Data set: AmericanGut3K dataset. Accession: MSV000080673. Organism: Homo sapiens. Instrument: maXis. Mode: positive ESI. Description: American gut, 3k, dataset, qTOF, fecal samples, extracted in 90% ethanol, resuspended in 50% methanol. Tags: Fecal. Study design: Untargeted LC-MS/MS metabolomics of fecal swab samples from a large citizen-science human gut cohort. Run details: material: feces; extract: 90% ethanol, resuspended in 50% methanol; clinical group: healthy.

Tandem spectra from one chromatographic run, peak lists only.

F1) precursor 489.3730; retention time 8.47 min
peak_list = [(89.0579, 5), (133.0857, 6), (240.1534, 5), (311.2940, 100), (312.2950, 24), (337.3076, 6), (487.3591, 8)]

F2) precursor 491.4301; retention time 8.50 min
peak_list = [(89.0582, 30), (133.0826, 36), (177.1077, 13), (185.9968, 6), (221.1393, 6), (239.1511, 15), (240.1519, 4), (255.2365, 6), (311.2939, 100), (312.2971, 22), (488.3531, 5), (491.4335, 58)]

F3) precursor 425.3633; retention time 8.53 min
peak_list = [(83.0840, 7), (87.0410, 10), (95.0885, 10), (97.0626, 7), (137.0969, 6), (149.0383, 8), (157.1053, 6), (162.0585, 6), (165.0853, 12), (199.1457, 7), (245.2236, 9), (261.0451, 7), (334.3157, 8), (372.1793, 7), (393.3604, 8), (407.2768, 7), (423.1846, 6), (425.3578, 100)]

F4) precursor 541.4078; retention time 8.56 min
peak_list = [(87.0419, 13), (95.0814, 4), (109.0994, 4), (127.1129, 4), (199.1342, 7), (235.1402, 5), (257.2695, 6), (259.1620, 5), (261.1700, 5), (283.2612, 14), (284.2613, 6), (311.2976, 5), (439.3524, 5), (539.3536, 5), (539.3963, 7), (539.4417, 5), (539.5308, 6), (541.4086, 100)]

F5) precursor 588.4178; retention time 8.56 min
peak_list = [(117.0884, 9), (123.1145, 10), (133.0852, 10), (145.1037, 9), (149.1297, 9), (175.1296, 9), (176.1325, 11), (199.1651, 9), (227.1997, 100), (228.2013, 17), (311.2942, 39), (345.3481, 12), (465.3826, 9), (525.4213, 10), (585.4344, 79), (586.0436, 13), (586.4333, 61), (586.5204, 8)]

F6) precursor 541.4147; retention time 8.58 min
peak_list = [(117.0925, 11), (139.0719, 4), (145.0863, 4), (197.1755, 4), (229.0676, 5), (241.1805, 4), (255.1875, 4), (256.2578, 6), (282.2737, 6), (283.2648, 10), (411.3650, 7), (470.2550, 4), (511.3822, 7), (538.3346, 4), (538.5104, 4), (539.3824, 6), (539.4250, 8), (541.4105, 100)]

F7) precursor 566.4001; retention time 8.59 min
peak_list = [(87.0445, 17), (95.0828, 6), (131.0698, 7), (131.0986, 6), (199.1310, 12), (226.9636, 6), (227.1997, 100), (228.2057, 25), (255.2318, 12), (282.2851, 11), (285.2645, 7), (291.2097, 10), (309.2769, 18), (310.3039, 10), (311.2964, 24), (407.3077, 7), (563.4811, 9), (564.4526, 13)]

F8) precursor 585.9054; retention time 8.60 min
peak_list = [(95.0832, 22), (109.0974, 16), (117.0907, 11), (125.1305, 11), (213.1618, 12), (227.2005, 100), (228.2061, 17), (311.9538, 11), (345.3629, 18), (403.3959, 12), (455.9805, 12), (494.0049, 11), (525.4182, 20), (557.9874, 12), (583.3920, 17), (583.4440, 13), (584.4017, 12), (585.9031, 19)]

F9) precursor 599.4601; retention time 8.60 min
peak_list = [(81.0301, 12), (87.0414, 19), (89.0559, 9), (115.0765, 11), (173.1559, 12), (175.1315, 13), (179.0009, 8), (185.1369, 11), (217.1386, 8), (227.1989, 100), (228.2023, 10), (231.1952, 8), (255.2214, 14), (417.3819, 8), (503.3078, 11), (544.4077, 9), (597.4041, 11), (597.4595, 9)]

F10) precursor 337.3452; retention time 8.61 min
peak_list = [(81.0696, 8), (83.0857, 21), (87.0753, 9), (88.0781, 10), (97.0982, 17), (109.1013, 6), (114.0891, 11), (137.1308, 16), (142.1235, 8), (155.0798, 6), (204.9208, 12), (223.0326, 13), (267.2626, 6), (319.3194, 9), (337.3484, 100)]

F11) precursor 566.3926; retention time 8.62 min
peak_list = [(89.0620, 12), (105.9606, 8), (133.0834, 15), (172.1415, 7), (177.1155, 7), (199.1272, 7), (227.1988, 100), (228.2034, 19), (231.1553, 7), (247.2415, 6), (255.2299, 6), (282.2714, 15), (283.2659, 9), (299.2995, 8), (309.2767, 9), (311.2932, 22), (312.3055, 9), (333.1950, 8)]

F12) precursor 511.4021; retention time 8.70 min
peak_list = [(95.0808, 5), (161.1150, 5), (170.1501, 6), (217.1656, 7), (227.2003, 21), (228.2063, 5), (255.2295, 6), (279.1898, 4), (284.2840, 6), (371.3489, 8), (386.9550, 9), (396.0885, 6), (447.7100, 7), (472.4101, 5), (494.0446, 7), (508.5422, 54), (509.5494, 16), (511.3972, 100)]

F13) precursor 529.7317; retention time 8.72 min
peak_list = [(89.0544, 10), (96.0855, 11), (101.0965, 12), (117.0896, 100), (166.1264, 18), (175.1332, 77), (204.1405, 13), (204.1643, 16), (205.0521, 11), (227.2032, 12), (233.1731, 29), (247.2039, 16), (291.2207, 10), (309.2279, 10), (339.2952, 12), (339.3225, 42), (465.3359, 12), (527.3889, 17)]

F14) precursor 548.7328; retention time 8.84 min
peak_list = [(87.0462, 13), (115.0772, 19), (117.0899, 100), (118.0948, 8), (175.1301, 34), (176.1312, 16), (204.0820, 13), (204.1585, 10), (233.1692, 36), (282.2823, 9), (291.2120, 10), (309.2716, 9), (311.2925, 36), (379.2068, 9), (388.3349, 10), (425.3369, 9), (449.4415, 10), (494.0140, 9)]

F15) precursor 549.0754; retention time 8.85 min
peak_list = [(93.0680, 9), (99.0813, 11), (115.0725, 31), (115.1102, 18), (117.0890, 76), (137.1027, 9), (165.1597, 10), (174.1838, 11), (175.1294, 100), (176.1299, 18), (177.0077, 12), (233.1742, 56), (309.1983, 10), (311.3000, 9), (410.2661, 9), (463.2710, 9), (494.0003, 9), (527.5441, 12)]

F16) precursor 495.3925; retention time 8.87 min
peak_list = [(80.9666, 7), (89.0575, 13), (97.0645, 6), (98.9825, 100), (128.1471, 5), (133.0871, 7), (157.1311, 8), (177.1111, 5), (205.9392, 5), (257.1613, 5), (267.1735, 11), (305.1862, 5), (319.0749, 7), (341.3050, 5), (393.3472, 5), (435.3590, 20), (436.3622, 11), (457.3307, 9)]

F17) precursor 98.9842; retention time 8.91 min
peak_list = [(80.9738, 10), (98.9831, 100)]

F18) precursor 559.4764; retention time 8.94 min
peak_list = [(87.0418, 12), (89.0604, 11), (117.0897, 17), (124.0861, 23), (139.1395, 10), (152.0583, 11), (175.1342, 21), (204.1600, 11), (233.1727, 22), (233.2237, 11), (261.2194, 11), (282.2776, 16), (292.2281, 12), (504.3003, 12), (505.3506, 12), (542.4814, 12), (557.5364, 14), (559.4717, 100)]

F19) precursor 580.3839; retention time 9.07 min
peak_list = [(81.0305, 24), (109.0991, 23), (117.0888, 92), (139.1445, 23), (215.1453, 39), (227.1996, 48), (228.8133, 24), (229.1561, 24), (255.2316, 100), (256.2357, 23), (282.2782, 37), (295.2244, 25), (310.3058, 25), (551.9687, 18), (560.4640, 21), (561.4872, 20), (577.4041, 33), (577.5413, 18)]

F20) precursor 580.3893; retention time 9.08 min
peak_list = [(89.0605, 12), (117.0943, 13), (175.1318, 20), (186.1254, 10), (191.1758, 9), (199.1644, 10), (207.1812, 14), (233.1778, 11), (255.2174, 12), (255.2359, 20), (269.2148, 10), (276.9892, 10), (280.2633, 11), (282.2829, 20), (322.7038, 12), (342.1150, 9), (380.2503, 22), (580.3923, 100)]

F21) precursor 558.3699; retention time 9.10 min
peak_list = [(98.9862, 14), (124.0857, 100), (220.9436, 16), (227.1964, 42), (228.2001, 15), (237.2365, 27), (247.2354, 18), (255.2251, 36), (256.2355, 22), (283.2635, 27), (291.3018, 14), (293.2451, 20), (311.3344, 16), (537.3858, 14), (542.5005, 17), (555.4797, 15), (556.3647, 42), (556.5567, 28)]

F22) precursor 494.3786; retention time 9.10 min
peak_list = [(80.9736, 12), (97.1003, 5), (98.9834, 100), (171.1393, 5), (175.1470, 4), (184.0687, 4), (189.1258, 5), (267.1767, 19), (268.1738, 4), (435.3534, 14), (475.4123, 6), (477.3618, 4), (478.4588, 4)]

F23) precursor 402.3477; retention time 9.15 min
peak_list = [(110.0707, 2), (110.1010, 2), (115.9507, 2), (136.0509, 12), (137.0579, 37), (138.0656, 8), (139.0731, 2), (151.0712, 2), (177.0899, 20), (178.0865, 6), (189.1657, 2), (191.0503, 2), (192.1128, 3), (220.1441, 2), (252.1910, 3), (357.1141, 2), (400.3112, 2), (402.3496, 100)]

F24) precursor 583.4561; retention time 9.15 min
peak_list = [(99.0801, 7), (127.1141, 7), (161.1004, 8), (202.1226, 8), (243.1796, 7), (259.2440, 7), (273.1622, 11), (283.2723, 9), (288.8110, 7), (313.1905, 9), (364.9920, 8), (407.2456, 7), (580.3858, 10), (580.8998, 10), (581.3889, 22), (581.4371, 23), (581.5499, 7), (583.4554, 100)]

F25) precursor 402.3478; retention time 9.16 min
peak_list = [(85.1033, 4), (97.0998, 3), (136.0506, 10), (137.0582, 38), (138.0660, 6), (150.0645, 7), (150.0949, 4), (162.9008, 4), (163.0734, 3), (177.0907, 30), (191.1078, 7), (191.9038, 3), (206.1277, 3), (360.2842, 3), (385.3596, 3), (400.3202, 3), (400.3535, 3), (402.3497, 100)]

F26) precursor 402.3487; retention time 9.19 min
peak_list = [(98.9826, 4), (125.0582, 9), (136.0502, 13), (137.0586, 30), (147.0745, 4), (149.0416, 5), (150.0669, 4), (150.0956, 5), (157.0738, 4), (159.0766, 4), (163.0710, 9), (177.0913, 43), (178.0894, 7), (191.1052, 12), (206.1271, 4), (229.2005, 5), (399.3094, 5), (402.3474, 100)]

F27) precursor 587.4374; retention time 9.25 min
peak_list = [(99.0786, 9), (115.0734, 22), (117.0882, 100), (133.0792, 10), (137.1066, 13), (146.1120, 22), (169.1191, 19), (175.1302, 59), (204.1501, 18), (274.9289, 10), (291.2115, 14), (318.2440, 12), (352.2546, 8), (381.3780, 8), (494.0190, 11), (584.4095, 11), (584.4724, 13), (585.4188, 17)]

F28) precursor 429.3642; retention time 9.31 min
peak_list = [(107.0860, 9), (109.0632, 10), (137.0920, 16), (152.0815, 11), (163.1115, 28), (165.0543, 24), (165.0894, 100), (167.0691, 24), (168.0736, 10), (173.0930, 11), (201.1259, 18), (203.1111, 10), (205.0780, 10), (207.1091, 13), (301.2541, 10), (409.3189, 10), (415.2429, 12), (427.3011, 30)]

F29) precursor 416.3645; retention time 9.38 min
peak_list = [(76.0386, 5), (135.0775, 5), (150.0684, 4), (151.0739, 100), (152.0833, 8), (153.0832, 5), (163.1096, 6), (165.0908, 6), (177.0891, 5), (191.0854, 6), (191.1114, 4), (206.1250, 5), (227.1673, 4), (255.1204, 4), (416.3635, 89)]

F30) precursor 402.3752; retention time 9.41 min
peak_list = [(107.0851, 6), (111.0356, 11), (137.1289, 6), (147.1218, 9), (149.1326, 10), (161.1095, 7), (161.1303, 6), (167.1817, 8), (188.1617, 10), (188.2208, 6), (248.2015, 6), (276.2137, 9), (280.2426, 7), (317.3198, 8), (369.3596, 11), (400.2375, 11), (400.3056, 6), (402.3765, 100)]
